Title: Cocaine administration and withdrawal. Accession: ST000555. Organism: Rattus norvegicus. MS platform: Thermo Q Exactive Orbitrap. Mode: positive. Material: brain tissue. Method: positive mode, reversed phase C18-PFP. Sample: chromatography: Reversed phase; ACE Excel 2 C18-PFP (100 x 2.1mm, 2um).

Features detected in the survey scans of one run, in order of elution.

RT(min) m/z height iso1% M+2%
2.93 716.1 4.6e4 - -
2.93 184.2 4.6e4 - -
2.93 863.0 4.0e4 - -
2.93 923.0 3.9e4 83 -
2.93 688.7 3.9e4 - -
2.93 626.6 3.8e4 - -
2.93 864.2 3.7e4 - -
2.93 983.5 3.3e4 - -
2.93 837.9 3.3e4 - -
2.93 738.4 3.1e4 - -
2.93 951.6 2.9e4 85 -
2.94 747.1 9.4e4 - -
2.94 754.0 8.7e4 - -
2.94 882.6 7.6e4 68 -
2.94 663.3 7.5e4 - -
2.94 891.2 6.9e4 - -
2.94 713.3 6.9e4 52 -
2.94 657.0 6.4e4 - -
2.94 210.0 5.6e4 - -
2.94 846.6 5.5e4 - -
2.94 671.8 4.9e4 - -
2.94 711.2 4.8e4 - -
2.94 662.0 4.6e4 - -
2.94 661.0 4.6e4 - -
2.94 902.9 4.3e4 - -
2.94 893.7 4.2e4 - -
2.94 908.8 4.2e4 - -
2.94 832.4 4.0e4 - -
2.94 933.4 4.0e4 - -
2.94 930.3 3.8e4 84 -
2.94 606.3 3.8e4 - -
2.94 728.0 3.7e4 - -
2.94 994.3 3.6e4 - -
2.94 677.0 3.4e4 - -
2.94 888.6 3.3e4 - -
2.94 887.2 3.1e4 - -
2.94 699.5 3.1e4 - -
2.94 881.7 3.0e4 - -
2.94 437.4 2.8e4 - -
2.94 917.9 1.2e5 - -
2.94 747.8 9.2e4 67 -
2.94 817.1 8.8e4 - -
2.94 701.6 8.1e4 - -
2.94 745.7 7.8e4 - -
2.94 640.7 7.4e4 - -
2.94 816.3 7.2e4 - -
2.94 893.0 5.7e4 - -
2.94 233.1 5.3e4 - -
2.94 94.9 4.7e4 - -
2.94 601.7 4.6e4 - -
2.94 250.0 3.9e4 - -
2.94 842.1 3.8e4 - -
2.94 886.6 3.8e4 82 -
2.94 628.5 3.8e4 - -
2.94 779.9 3.8e4 - -
2.94 941.9 3.2e4 - -
2.94 415.3 3.0e4 - -
2.94 605.8 2.9e4 - -
2.94 775.2 2.8e4 - -
2.95 651.6 9.4e4 - -
2.95 640.2 9.2e4 - -
2.95 724.7 9.0e4 - -
2.95 746.2 7.6e4 - -
2.95 615.7 5.7e4 - -
2.95 653.7 5.7e4 - -
2.95 664.2 5.5e4 - -
2.95 853.1 3.9e4 - -
2.95 955.9 3.8e4 - -
2.95 776.0 3.4e4 - -
2.95 790.7 3.0e4 - -
2.96 814.0 1.2e5 - -
2.96 605.3 6.3e4 - -
2.96 653.3 5.8e4 - -
2.96 644.8 4.0e4 - -
2.96 707.9 3.8e4 - -
2.96 82.9 3.4e4 - -
2.96 874.8 3.2e4 - -
2.96 843.8 3.1e4 - -
2.96 629.7 3.1e4 - -
2.96 800.5 8.6e4 - -
2.96 579.9 6.2e4 - -
2.96 678.5 5.6e4 - -
2.96 683.9 4.5e4 - -
2.96 844.8 4.3e4 - -
2.96 827.8 3.9e4 - -
2.96 806.6 3.8e4 - -
2.96 631.8 3.3e4 - -
2.96 807.2 3.3e4 - -
2.96 644.1 3.1e4 - -
2.96 869.1 2.8e4 - -
2.97 632.8 1.0e5 - -
2.97 601.2 9.4e4 - -
2.97 637.8 4.8e4 - -
2.97 698.8 4.4e4 - -
2.97 659.7 4.1e4 - -
2.97 686.5 4.1e4 - -
2.97 742.9 3.7e4 - -
2.97 660.6 3.5e4 - -
2.97 852.6 3.4e4 - -
2.97 871.4 2.8e4 - -
2.98 722.1 6.9e4 - -
2.98 868.7 6.3e4 - -
2.98 723.1 5.9e4 - -
2.98 736.2 4.2e4 - -
2.98 675.3 3.4e4 - -
2.98 262.1 3.2e4 - -
2.98 880.4 3.1e4 - -
2.98 531.8 1.2e5 26 -
2.98 600.4 1.2e5 - -
2.98 800.4 8.0e4 - -
2.98 597.7 7.6e4 - -
2.98 546.9 6.7e4 - -
2.98 671.3 4.8e4 41 -
2.98 621.2 3.4e4 - -
2.98 703.1 3.2e4 - -
2.99 801.5 8.4e4 - -
2.99 95.3 8.2e4 - -
2.99 841.6 8.1e4 64 -
2.99 279.2 7.9e4 - -
2.99 611.9 7.7e4 - -
2.99 812.2 6.6e4 - -
2.99 602.0 6.4e4 - -
2.99 606.8 6.0e4 - -
2.99 598.3 5.9e4 - -
2.99 634.0 5.1e4 - -
2.99 280.2 5.0e4 - -
2.99 695.7 4.9e4 58 -
2.99 833.1 4.9e4 - -
2.99 649.8 4.2e4 - -
2.99 810.1 4.1e4 - -
2.99 741.1 3.9e4 - -
2.99 674.8 3.6e4 - -
2.99 836.9 3.5e4 - -
2.99 840.8 3.4e4 - -
3.00 637.2 1.0e5 - -
3.00 216.1 8.5e4 - -
3.00 627.5 7.9e4 - -
3.00 784.1 6.9e4 - -
3.00 611.3 6.7e4 - -
3.00 569.2 6.1e4 - -
3.00 628.3 5.9e4 - -
3.00 607.4 5.5e4 - -
3.00 631.1 5.0e4 - -
3.00 661.6 4.8e4 - -
3.00 590.9 4.4e4 - -
3.00 684.9 4.2e4 - -
3.00 653.7 3.9e4 - -
3.00 869.8 3.5e4 - -
3.00 819.0 3.3e4 - -
3.00 712.8 3.3e4 - -
3.00 917.5 3.1e4 - -
3.00 726.7 3.1e4 - -
3.00 333.2 2.9e4 - -
3.00 728.9 1.3e5 - -
3.00 237.2 1.0e5 28 -
3.00 673.1 8.2e4 - -
3.00 583.4 7.7e4 48 -
3.00 608.7 6.1e4 - -
3.00 948.7 5.0e4 - -
3.00 827.0 4.6e4 - -
3.00 630.9 4.0e4 - -
3.00 841.2 4.0e4 - -
3.00 633.4 3.6e4 - -
3.00 225.2 3.5e4 - -
3.00 725.6 3.5e4 - -
3.00 634.8 3.4e4 - -
3.00 668.2 3.2e4 - -
3.00 899.6 3.2e4 - -
3.00 849.9 2.7e4 - -
3.01 346.2 8.5e4 - -
3.01 635.7 6.6e4 - -
3.01 347.2 4.8e4 - -
3.01 629.3 4.5e4 - -
3.01 730.7 4.3e4 - -
3.01 751.0 4.2e4 - -
3.01 739.6 4.2e4 - -
3.01 971.8 3.9e4 - -
3.01 855.2 3.8e4 - -
3.01 572.5 3.7e4 - -
3.01 113.2 3.3e4 - -
3.01 349.2 3.2e4 - -
3.01 610.4 2.9e4 - -
3.01 645.2 2.9e4 - -
3.01 348.2 2.8e4 - -
3.02 897.3 6.3e4 54 -
3.02 636.3 4.7e4 - -
3.02 923.0 4.5e4 63 -
3.02 900.9 3.4e4 - -
3.02 714.4 3.1e4 - -
3.02 271.2 3.0e4 - -
3.02 673.6 1.1e5 - -
3.02 603.7 1.0e5 21 -
3.02 692.4 8.6e4 - -
3.02 740.4 5.7e4 - -
3.02 358.3 5.4e4 - -
3.02 666.4 4.2e4 - -
3.02 931.9 4.0e4 - -
3.02 864.5 3.6e4 - -
3.02 942.5 3.2e4 - -
3.02 571.6 3.0e4 - -
3.02 912.6 2.9e4 - -
3.02 983.6 2.8e4 - -
3.02 982.9 2.8e4 - -
3.02 577.4 2.8e4 - -
3.03 211.2 6.2e4 - -
3.03 554.1 5.6e4 - -
3.03 740.0 4.9e4 - -
3.03 576.5 4.4e4 - -
3.03 686.7 3.8e4 - -
3.03 721.8 2.8e4 - -
3.04 548.5 1.1e5 21 -
3.04 707.7 7.4e4 39 -
3.04 765.2 5.8e4 - -
3.04 898.1 5.0e4 - -
3.04 719.2 4.5e4 - -
3.04 800.0 3.6e4 - -
3.04 984.6 2.8e4 - -
3.04 817.7 2.7e4 - -
3.04 735.7 1.0e5 - -
3.04 854.9 8.2e4 36 -
3.04 772.4 8.1e4 - -
3.04 719.8 8.0e4 - -
3.04 958.5 6.3e4 - -
3.04 642.2 5.8e4 - -
3.04 674.4 4.7e4 - -
3.04 770.2 4.5e4 - -
3.04 332.3 4.3e4 - -
3.04 781.6 4.1e4 - -
3.04 592.6 4.0e4 - -
3.04 837.4 3.7e4 - -
3.05 778.0 6.7e4 - -
3.05 765.6 6.1e4 - -
3.05 776.3 5.8e4 76 -
3.05 550.4 4.5e4 49 -
3.05 547.4 4.1e4 - -
3.05 773.1 3.8e4 - -
3.05 791.4 3.7e4 - -
3.05 232.1 3.1e4 - -
3.05 473.6 3.1e4 - -
3.05 94.2 2.8e4 - -
3.06 589.8 1.0e5 - -
3.06 776.7 5.5e4 - -
3.06 738.6 3.8e4 - -
3.06 747.1 3.6e4 - -
3.06 806.5 3.3e4 - -
3.06 696.3 3.3e4 - -
3.06 742.0 1.3e5 - -
3.06 788.6 9.0e4 - -
3.06 730.9 5.2e4 - -
3.06 578.5 5.1e4 49 -
3.06 749.0 3.7e4 - -
3.06 459.3 3.6e4 41 -
3.06 931.6 3.5e4 - -
3.06 481.3 3.3e4 - -
3.06 507.9 3.2e4 - -
3.07 981.8 1.2e5 - -
3.07 980.9 1.2e5 - -
3.07 788.2 1.0e5 67 -
3.07 750.2 4.6e4 - -
3.07 819.0 4.3e4 - -
3.07 618.5 3.4e4 - -
3.08 775.3 6.6e4 - -
3.08 619.7 6.2e4 - -
3.08 802.2 5.8e4 - -
3.08 647.1 3.8e4 - -
3.08 749.5 3.2e4 - -
3.08 585.3 2.9e4 - -
3.08 640.7 2.8e4 - -
3.09 774.6 1.2e5 - -
3.09 702.3 1.0e5 - -
3.09 608.8 1.0e5 - -
3.09 620.1 7.0e4 - -
3.09 817.3 6.6e4 - -
3.09 378.2 6.1e4 - -
3.09 621.6 5.8e4 - -
3.09 212.2 5.1e4 - -
3.09 881.2 4.8e4 - -
3.09 675.0 4.7e4 - -
3.09 643.3 4.0e4 - -
3.09 868.4 3.9e4 - -
3.09 636.8 3.7e4 - -
3.09 256.1 3.1e4 - -
3.09 877.5 9.4e4 42 20
3.09 174.1 5.3e4 - -
3.09 661.6 5.1e4 - -
3.09 737.9 5.1e4 54 -
3.09 818.7 4.9e4 - -
3.09 790.1 4.0e4 - -
3.09 671.9 3.9e4 - -
3.09 872.1 3.8e4 - -
3.09 930.9 3.6e4 - -
3.09 837.8 3.5e4 - -
3.09 924.9 3.3e4 - -
3.09 957.4 3.2e4 - -
3.09 705.4 3.0e4 - -
3.09 832.2 3.0e4 - -
3.09 843.1 2.9e4 - -
3.09 687.4 2.8e4 - -
3.09 840.9 2.8e4 - -
3.10 763.6 1.2e5 - -
3.10 652.6 1.1e5 - -
3.10 156.1 8.6e4 - -
3.10 772.8 6.1e4 - -
3.10 628.8 5.4e4 - -
3.10 790.4 5.3e4 - -
3.10 768.1 5.1e4 - -
3.10 618.1 5.1e4 - -
3.10 636.0 4.7e4 - -
3.10 825.2 3.9e4 - -
3.10 808.5 3.8e4 - -
3.10 711.5 3.4e4 - -
3.10 891.0 3.2e4 - -
3.10 834.3 3.1e4 - -
3.10 301.7 3.0e4 - -
3.10 800.4 2.8e4 - -
3.10 651.8 1.2e5 - -
3.10 138.3 8.2e4 - -
3.10 804.7 6.9e4 - -
3.10 701.1 6.8e4 69 -
3.10 267.1 6.8e4 - -
3.10 734.4 6.8e4 39 -
3.10 348.1 6.2e4 - -
3.10 797.1 6.0e4 - -
3.10 155.1 5.1e4 - -
3.10 828.0 5.1e4 - -
3.10 861.0 4.7e4 - -
3.10 277.1 3.9e4 - -
3.10 614.4 3.8e4 - -
3.10 984.0 3.6e4 - -
3.10 615.3 3.1e4 - -
3.10 325.1 3.1e4 - -
3.10 893.7 2.8e4 - -
3.10 879.8 2.7e4 - -
3.11 658.4 1.2e5 47 -
3.11 638.8 8.7e4 - -
3.11 805.8 8.6e4 - -
3.11 828.5 8.2e4 - -
3.11 692.3 7.9e4 58 -
3.11 784.5 6.3e4 - -
3.11 798.2 5.6e4 53 -
3.11 826.7 5.5e4 - -
3.11 746.7 5.3e4 - -
3.11 748.0 4.9e4 - -
3.11 968.3 4.8e4 - -
3.11 670.7 4.6e4 - -
3.11 660.2 4.5e4 - -
3.11 845.4 4.5e4 64 -
3.11 819.7 4.4e4 - -
3.11 680.0 4.1e4 57 -
3.11 836.0 3.9e4 - -
3.11 347.3 3.8e4 - -
3.11 842.1 3.8e4 - -
3.11 721.6 3.7e4 - -
3.11 710.0 3.6e4 - -
3.11 861.7 3.3e4 - -
3.11 556.1 3.3e4 - -
3.11 346.2 3.0e4 - -
3.11 915.7 2.9e4 - -
3.11 858.9 2.8e4 - -
3.12 993.1 1.2e5 47 19
3.12 605.9 9.7e4 - -
3.12 751.5 8.4e4 - -
3.12 773.8 5.6e4 - -
3.12 597.1 4.5e4 - -
3.12 570.5 4.3e4 - -
3.12 869.2 4.2e4 73 -
3.12 683.0 4.1e4 - -
3.12 862.8 4.0e4 - -
3.12 975.7 3.8e4 - -
3.12 863.7 3.7e4 - -
3.12 840.0 3.6e4 - -
3.12 782.4 3.2e4 - -
3.12 677.4 3.0e4 - -
3.13 773.2 9.8e4 - -
3.13 695.3 8.6e4 - -
3.13 809.2 7.1e4 - -
3.13 694.3 5.5e4 - -
3.13 807.6 4.9e4 - -
3.13 565.2 4.9e4 - -
3.13 767.3 4.9e4 - -
3.13 826.1 4.8e4 - -
3.13 782.7 4.3e4 - -
3.13 638.0 4.2e4 - -
3.13 886.3 4.1e4 - -
3.13 847.5 4.0e4 - -
3.13 637.1 4.0e4 - -
3.13 188.1 3.8e4 - -
3.13 794.6 3.5e4 - -
3.13 293.1 3.3e4 - -
3.13 691.1 3.1e4 - -
3.13 830.4 3.1e4 - -
3.13 632.8 2.8e4 - -
3.13 694.8 1.2e5 - -
3.13 908.8 9.1e4 30 21
3.13 502.2 6.1e4 - -
3.13 795.5 5.2e4 53 -
3.13 648.0 5.1e4 - -
3.13 634.5 3.5e4 - -
3.13 506.4 2.9e4 - -
3.14 716.2 1.1e5 - -
